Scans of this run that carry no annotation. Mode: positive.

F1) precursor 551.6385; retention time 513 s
mass/charge,norm. int. %
146.0434,5
184.8861,9
190.9016,8
287.1207,5
295.2720,5
296.2609,6
298.3511,16
321.2346,5
342.7718,6
383.7450,5
466.6766,5
501.3265,7
508.5926,9
508.7190,6
509.0001,5
519.2628,7
546.3425,7
551.6334,100

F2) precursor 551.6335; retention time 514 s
mass/charge,norm. int. %
95.0850,4
155.1866,6
184.8910,6
190.9060,8
282.2834,7
296.3311,6
298.3482,25
342.7834,5
346.7979,9
363.0579,6
379.1614,5
384.7468,5
385.7311,5
486.9582,4
512.9711,4
548.4789,5
549.3892,5
551.6313,100

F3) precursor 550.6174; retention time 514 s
mass/charge,norm. int. %
87.0422,51
101.0954,32
118.0854,27
185.8911,32
216.9249,38
226.9584,49
282.8850,28
298.3479,100
299.3508,62
331.7342,32
377.1191,36
384.7393,28
402.7498,40
446.7096,49
480.7532,29
505.3500,28
514.2983,29
547.3436,48

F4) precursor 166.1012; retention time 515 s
mass/charge,norm. int. %
124.0512,4
124.0869,71
125.0495,8
163.9622,8
166.0982,100

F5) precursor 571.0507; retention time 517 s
mass/charge,norm. int. %
184.8853,19
206.8956,14
215.1451,15
264.1183,15
267.1767,20
285.8145,15
312.3224,14
343.7676,18
391.8040,15
427.7598,15
430.1383,20
473.0240,14
522.0593,15
525.3379,15
541.5234,18
568.4447,16
568.5582,16
571.0557,100

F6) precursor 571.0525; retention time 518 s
mass/charge,norm. int. %
117.0921,14
132.1030,6
141.0963,7
185.8921,8
190.9024,10
200.9544,8
203.0516,6
270.8318,6
282.2856,8
283.2845,6
291.1985,6
314.2090,7
346.7876,7
354.9943,6
411.7317,6
533.3218,6
568.5799,10
571.0518,100

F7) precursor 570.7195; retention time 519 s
mass/charge,norm. int. %
90.9778,4
107.0477,3
175.1093,3
200.9551,3
215.1467,4
233.9140,5
283.2711,3
299.8976,3
300.2895,6
312.1312,3
338.1167,4
400.2806,3
406.7412,4
429.0190,4
467.8149,4
568.5631,16
569.2164,3
570.7173,100

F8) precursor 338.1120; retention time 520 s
mass/charge,norm. int. %
109.1014,12
125.0919,11
134.9834,14
191.1052,12
198.9820,27
221.0782,11
235.2336,11
294.1062,12
298.9579,13
310.0145,11
320.1498,15
338.1092,100

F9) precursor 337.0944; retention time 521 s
mass/charge,norm. int. %
123.1177,37
139.1156,28
139.1455,32
152.0065,46
164.8739,100
169.0370,34
177.0085,26
192.1771,34
200.8488,37
229.1068,26
252.8776,37
294.7722,28
309.2035,58
335.1795,37
335.2518,26

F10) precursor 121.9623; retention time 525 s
mass/charge,norm. int. %
121.9653,100
122.0685,18
122.0942,14

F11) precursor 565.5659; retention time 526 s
mass/charge,norm. int. %
80.9471,17
90.9761,14
158.9626,11
179.2079,11
226.9481,22
244.1568,10
267.2315,12
282.2786,63
283.2800,16
284.8131,21
299.3060,21
300.2988,15
309.3390,14
310.3112,63
327.3382,21
352.0052,14
563.3644,14
565.5604,100

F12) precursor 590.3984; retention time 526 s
mass/charge,norm. int. %
80.9475,8
87.0433,9
117.0981,7
184.8934,10
190.9031,7
209.0799,8
236.2340,7
281.8936,7
284.8186,22
352.7960,9
420.9131,7
488.9349,9
587.4464,9
587.5518,100
588.3447,7
588.3813,8
588.5532,20
590.4015,43

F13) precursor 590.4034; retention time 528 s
mass/charge,norm. int. %
117.0903,5
123.0679,4
186.1251,5
216.9224,9
284.8163,6
325.2193,5
352.7100,5
352.9023,4
366.2585,5
404.8956,4
420.8520,5
425.7291,4
584.7873,5
587.5469,100
587.6992,7
588.3868,8
588.5491,65
590.4022,87

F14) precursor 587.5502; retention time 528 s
mass/charge,norm. int. %
80.9489,10
117.0910,5
178.9470,5
184.8906,11
244.1721,6
253.1522,5
273.1609,7
273.1836,5
288.1252,5
302.7153,7
325.8219,5
346.7951,8
426.8076,5
504.6781,6
550.4705,6
563.0938,6
585.4085,5
587.5546,100

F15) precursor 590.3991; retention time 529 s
mass/charge,norm. int. %
80.9465,10
117.0927,7
184.8879,6
186.1240,5
190.8953,5
216.9207,7
284.8162,12
286.8536,4
328.3298,4
352.8032,5
420.7881,5
576.5748,8
587.5461,100
588.4797,5
588.5509,52
588.7745,5
588.8840,8
590.4068,87

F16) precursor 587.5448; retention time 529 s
mass/charge,norm. int. %
107.9715,5
117.0883,4
125.0983,5
184.0715,5
186.0851,5
190.9010,9
191.9080,7
216.9207,8
247.8324,5
248.8624,6
346.8034,5
352.8058,6
352.9139,6
353.8120,12
410.1378,5
563.3833,6
585.3490,9
587.5438,100

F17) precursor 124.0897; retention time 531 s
mass/charge,norm. int. %
83.0590,2
84.0293,1
124.0862,100

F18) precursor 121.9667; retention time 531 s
mass/charge,norm. int. %
98.9415,15
121.9644,100

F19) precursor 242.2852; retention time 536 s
mass/charge,norm. int. %
110.0963,11
161.1104,4
161.9792,4
184.8930,6
223.1642,3
242.2868,100

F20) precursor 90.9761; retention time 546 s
mass/charge,norm. int. %
87.9863,100

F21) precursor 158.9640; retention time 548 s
mass/charge,norm. int. %
80.9580,11
90.9760,100
117.9572,8

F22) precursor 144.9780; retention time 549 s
mass/charge,norm. int. %
121.9663,100
122.9666,7
123.9646,6
131.9610,15
144.9815,33

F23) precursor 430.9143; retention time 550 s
mass/charge,norm. int. %
90.9784,10
115.9624,8
118.9712,11
158.9630,17
168.0301,7
169.0856,9
182.8903,8
184.8929,8
190.9000,8
194.0371,6
199.0607,7
222.9939,8
226.9520,100
361.1821,9
362.9170,9
428.2373,6
429.2675,9
429.3377,24

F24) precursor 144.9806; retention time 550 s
mass/charge,norm. int. %
121.9655,100
123.9622,3
131.9604,17
144.9809,20

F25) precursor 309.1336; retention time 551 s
mass/charge,norm. int. %
83.0832,7
90.9739,6
106.9532,9
140.0724,8
140.8991,7
149.0992,6
184.8919,19
193.0436,7
200.0437,8
226.8544,7
237.1138,7
240.9675,5
249.1164,6
256.0843,7
309.1334,100

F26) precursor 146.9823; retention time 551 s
mass/charge,norm. int. %
102.0966,3
107.0589,3
123.9390,3
123.9636,100
133.9610,16
146.9803,25

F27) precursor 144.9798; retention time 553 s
mass/charge,norm. int. %
121.9658,100
131.9613,15
144.9820,19

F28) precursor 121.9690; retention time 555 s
mass/charge,norm. int. %
80.9387,6
82.0652,10
98.9448,5
106.0675,5
121.9650,100

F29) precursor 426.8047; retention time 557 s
mass/charge,norm. int. %
82.9453,5
90.9757,100
107.9643,6
135.1055,5
141.0123,5
158.9682,5
184.8910,23
185.8777,5
186.8884,6
208.9090,6
213.0357,6
226.9483,14
258.8884,10
342.7717,7
408.3703,5
424.1366,5
425.2351,4

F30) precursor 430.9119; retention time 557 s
mass/charge,norm. int. %
90.9758,39
128.9904,6
148.0819,7
158.9615,20
162.9993,9
184.8861,21
184.9837,7
226.9495,100
227.0177,9
261.9913,6
280.9968,11
344.7411,7
361.1771,8
388.7783,7
428.3058,10
429.2790,22
429.3155,20
429.3486,15

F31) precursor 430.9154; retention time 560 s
mass/charge,norm. int. %
90.9599,8
90.9749,21
126.0257,8
157.0413,13
158.9614,27
197.0712,9
199.0115,6
226.9504,100
244.1152,8
263.0117,9
296.3327,7
296.8609,7
343.8817,9
362.9343,8
363.1454,8
387.2448,11
429.2822,21
429.3129,16

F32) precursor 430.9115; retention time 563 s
mass/charge,norm. int. %
80.9479,9
90.9749,13
158.9649,18
188.9072,5
193.0026,4
200.0572,5
226.9505,100
236.9955,4
274.1674,5
343.0602,7
364.0800,4
365.1315,4
407.2801,6
428.3148,9
428.3795,4
429.1811,6
429.2833,8
429.3172,11

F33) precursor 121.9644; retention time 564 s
mass/charge,norm. int. %
80.0520,8
121.9658,100

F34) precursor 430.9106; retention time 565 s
mass/charge,norm. int. %
80.9475,8
90.9751,42
158.9605,13
165.0779,9
208.9563,8
211.1083,9
226.9521,100
227.9555,12
231.0857,11
252.8837,8
294.9307,7
297.0863,9
299.1149,8
361.0271,12
366.9801,9
384.9703,9
410.4478,7
429.3115,22

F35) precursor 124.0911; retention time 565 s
mass/charge,norm. int. %
74.9366,26
83.0593,100
84.0842,35
107.0589,36
115.9643,42
116.9712,33

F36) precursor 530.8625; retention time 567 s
mass/charge,norm. int. %
90.9771,4
100.8735,3
105.0712,3
158.9649,31
190.9028,13
200.9481,3
203.0664,5
226.9531,100
227.9561,4
228.9559,6
269.8738,3
294.9483,4
296.8670,5
318.8153,4
362.9251,5
468.1296,4
492.9071,3
528.4410,5

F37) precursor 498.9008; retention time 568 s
mass/charge,norm. int. %
107.9657,5
127.0766,7
132.9932,8
133.0892,6
158.9625,32
162.9044,7
184.8830,13
190.8953,6
226.9521,100
245.0091,7
284.8123,12
300.2017,5
341.1893,7
362.9222,8
455.2954,6
475.4007,7
495.5692,10
496.3287,12

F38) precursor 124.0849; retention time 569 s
mass/charge,norm. int. %
83.0602,2
84.0548,1
115.9642,1
124.0865,100

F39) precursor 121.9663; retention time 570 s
mass/charge,norm. int. %
99.2323,6
121.9655,100

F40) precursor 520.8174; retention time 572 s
mass/charge,norm. int. %
80.9476,18
82.9382,15
90.9747,87
158.9570,17
216.9213,80
218.8956,26
226.9513,100
234.1891,15
234.9327,14
270.3119,21
283.9817,17
298.3528,25
308.7930,14
319.9939,14
357.2469,18
450.9441,14
475.4138,14
517.3190,18

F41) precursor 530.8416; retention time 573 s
mass/charge,norm. int. %
80.9478,4
90.9754,23
125.9616,5
158.9639,46
192.9441,5
208.9102,7
211.1481,6
226.9512,100
227.9527,9
265.9747,5
267.1156,5
278.1232,6
329.2693,6
362.9171,9
437.8417,5
465.2398,6
491.2363,7
506.9737,4

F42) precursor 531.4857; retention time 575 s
mass/charge,norm. int. %
90.9750,20
158.9651,18
159.9728,3
208.9133,4
226.8512,4
226.9193,3
226.9513,82
231.1218,3
315.9562,4
326.9990,4
328.8825,3
336.9870,3
359.0231,3
362.9305,4
398.9062,4
466.2490,3
479.0004,3
531.4872,100

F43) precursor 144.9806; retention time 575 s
mass/charge,norm. int. %
121.9657,100
123.9652,4
131.9611,13
144.9821,21

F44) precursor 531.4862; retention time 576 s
mass/charge,norm. int. %
90.9750,7
158.9653,20
184.8889,2
200.9473,3
209.0012,2
226.9521,62
296.9999,2
362.9215,2
529.3535,3
529.4187,2
531.4873,100

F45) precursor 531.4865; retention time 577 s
mass/charge,norm. int. %
90.9754,14
120.9879,2
158.9641,12
186.8922,2
200.9511,3
226.9155,2
226.9520,58
257.1073,2
258.0177,2
259.9226,2
267.2929,2
361.2426,2
362.9244,3
462.7949,2
465.0081,2
496.8365,2
529.3967,2
531.4858,100

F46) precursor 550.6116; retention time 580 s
mass/charge,norm. int. %
80.9454,31
158.9632,36
184.8807,26
215.0868,18
216.9190,36
243.9376,16
268.9710,19
298.3455,100
318.9912,16
326.8854,21
416.9679,18
416.9980,24
425.0081,16
442.9147,16
503.4831,18
516.7615,18
525.4299,17
548.6112,18

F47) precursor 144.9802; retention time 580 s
mass/charge,norm. int. %
121.9653,100
123.9648,4
131.9598,11
144.9823,28

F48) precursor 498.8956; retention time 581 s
mass/charge,norm. int. %
90.9733,33
101.0712,9
158.9639,33
160.9711,5
162.9094,15
226.9501,100
227.0311,5
228.9559,6
279.2309,6
294.9358,14
325.9325,5
329.1586,7
354.7956,5
414.9665,7
496.2999,5
496.3686,8
496.8440,7
497.3096,9

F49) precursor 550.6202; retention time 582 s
mass/charge,norm. int. %
90.9773,10
158.9589,17
184.8892,14
216.9227,45
226.9515,35
243.9391,28
253.9266,11
298.2903,12
298.3473,100
299.3524,28
310.0714,12
317.0127,11
326.9431,13
418.9614,14
487.1738,13
511.0473,12
536.4259,13
545.2888,12

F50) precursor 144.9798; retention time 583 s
mass/charge,norm. int. %
121.9655,100
122.9686,3
123.9632,3
131.9592,10
144.9818,28

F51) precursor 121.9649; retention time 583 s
mass/charge,norm. int. %
98.9524,8
121.9644,100

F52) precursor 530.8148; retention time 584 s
mass/charge,norm. int. %
90.9752,26
101.0706,3
116.9649,4
158.9629,39
184.8889,4
226.9505,100
227.9505,7
284.8122,5
362.9187,7
436.9341,5
465.2329,3

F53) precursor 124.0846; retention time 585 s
mass/charge,norm. int. %
78.0993,1
83.0467,1
83.0624,2
84.0444,1
100.9467,1
106.0653,1
124.0864,100

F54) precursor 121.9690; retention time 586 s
mass/charge,norm. int. %
80.9382,5
121.9652,100

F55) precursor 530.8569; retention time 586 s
mass/charge,norm. int. %
90.9750,30
140.0753,4
158.9301,4
158.9642,33
159.9664,4
188.0326,4
190.8942,4
191.9016,4
200.9468,5
226.9520,100
228.9273,4
243.9456,4
256.9649,4
272.9743,4
294.9357,6
336.1331,4
393.9406,4
462.0027,3

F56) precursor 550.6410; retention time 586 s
mass/charge,norm. int. %
80.9441,20
90.9752,35
158.9625,15
178.1371,13
216.9225,15
218.9119,21
226.9608,16
233.0280,13
243.9449,58
295.9074,15
296.3317,23
297.3305,14
298.3445,100
299.3544,30
306.7693,16
337.2181,13
493.3246,17
548.3328,16

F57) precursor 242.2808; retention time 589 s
mass/charge,norm. int. %
85.0984,50
86.1036,48
90.9757,100
106.9544,43
107.9630,62
145.9880,32
175.0284,36
184.8835,54
211.9528,30
240.2290,29

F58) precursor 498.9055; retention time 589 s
mass/charge,norm. int. %
90.9760,42
107.9686,5
158.9641,58
162.9989,5
185.8848,5
203.1055,5
226.9530,100
252.8644,5
284.8211,6
294.9308,9
296.8472,6
314.9809,5
342.7953,6
343.2201,5
362.9206,9
378.9882,5
430.9090,10
497.3978,6

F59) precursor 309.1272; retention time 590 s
mass/charge,norm. int. %
80.9463,6
90.9757,13
140.9052,7
170.1015,12
172.9771,6
173.9920,10
174.9770,6
184.0527,6
184.8895,15
185.0916,6
214.0968,8
240.9689,8
244.0264,7
270.9683,7
278.9737,7
307.0687,7
307.1608,5
309.1310,100

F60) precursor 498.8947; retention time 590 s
mass/charge,norm. int. %
90.9749,13
158.9635,37
184.8910,5
191.9427,4
226.9508,100
227.9539,5
362.9345,7
365.1338,3
369.9380,4
430.9084,7
496.3351,6
496.5654,3
497.1743,3
497.2645,3
497.3929,4

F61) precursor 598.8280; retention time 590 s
mass/charge,norm. int. %
90.9759,29
158.9660,40
184.8872,6
184.9033,7
200.9553,10
226.9515,100
230.9830,7
250.9956,6
260.9541,5
294.9409,36
323.9679,6
352.7833,6
362.9247,42
430.9067,13
464.8810,8
466.1325,7
596.3868,10
597.0780,6

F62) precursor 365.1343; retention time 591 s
mass/charge,norm. int. %
80.9457,6
90.9761,86
124.0441,9
132.9869,7
158.9651,62
159.9677,7
184.8890,16
185.8927,6
189.0528,8
191.0095,6
191.0322,5
193.0827,5
226.9480,96
252.8786,5
277.1742,8
296.8946,6
363.2057,9
365.1358,100

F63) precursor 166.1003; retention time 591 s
mass/charge,norm. int. %
80.9474,8
83.0592,13
84.0409,6
124.0872,100
125.0788,19
126.0995,10
148.0862,6
166.0995,81

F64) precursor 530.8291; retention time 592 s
mass/charge,norm. int. %
90.9765,19
158.9635,17
199.9921,4
213.9285,3
216.9220,4
226.9507,100
227.9536,8
228.9547,4
241.0260,4
258.9847,4
294.9447,8
362.9317,8

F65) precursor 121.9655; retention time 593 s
mass/charge,norm. int. %
120.9883,8
121.9655,100
122.0692,6
122.0977,7

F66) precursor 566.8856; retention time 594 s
mass/charge,norm. int. %
90.9774,36
92.9851,8
158.9633,40
184.8891,9
217.0160,7
226.9506,100
227.1317,7
283.2789,14
294.9431,11
295.8985,9
298.9803,8
307.1856,8
310.3006,15
362.9267,36
430.9193,21
498.9021,9
563.3718,7
564.6598,10

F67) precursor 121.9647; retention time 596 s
mass/charge,norm. int. %
103.9538,7
121.9652,100

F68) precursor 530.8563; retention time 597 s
mass/charge,norm. int. %
85.0926,4
90.9750,31
155.9691,4
158.9656,30
170.0359,5
226.8067,5
226.9534,100
227.9540,9
228.9485,4
256.9617,7
268.9952,4
327.1434,3
354.3535,5
392.9311,4
400.9999,4
465.2336,5
528.4438,4
529.3049,4

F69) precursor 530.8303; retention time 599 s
mass/charge,norm. int. %
90.9762,17
158.9659,25
184.8931,3
184.9817,3
226.9097,3
226.9522,100
227.9505,6
362.9271,3
387.0240,4
465.2363,3
489.0362,3
514.2285,3

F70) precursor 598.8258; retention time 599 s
mass/charge,norm. int. %
90.9751,9
133.0866,7
147.0076,7
158.9642,30
177.0221,7
190.8981,8
223.9665,5
226.9521,100
228.9514,5
294.9418,15
325.9026,5
362.9306,36
363.9365,7
394.8822,6
421.0755,5
430.9208,19
533.3431,8
596.5963,6

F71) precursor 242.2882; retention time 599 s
mass/charge,norm. int. %
90.9711,3
107.9664,11
175.9552,3
188.8655,5
240.1217,2
242.2852,100

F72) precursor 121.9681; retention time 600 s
mass/charge,norm. int. %
82.0660,5
121.9662,100

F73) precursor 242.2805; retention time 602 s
mass/charge,norm. int. %
90.9751,6
107.9708,10
148.0993,4
172.9811,7
174.0074,6
175.0415,2
184.0902,3
190.9904,3
213.9866,2
216.1244,3
242.2839,100

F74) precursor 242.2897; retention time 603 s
mass/charge,norm. int. %
85.1006,69
90.9766,100
107.0484,50
174.0583,57
197.9958,57
198.9598,45
228.9145,38

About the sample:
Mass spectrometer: impact
Run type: blank
Method: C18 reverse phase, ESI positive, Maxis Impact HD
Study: Malawi Legume Study
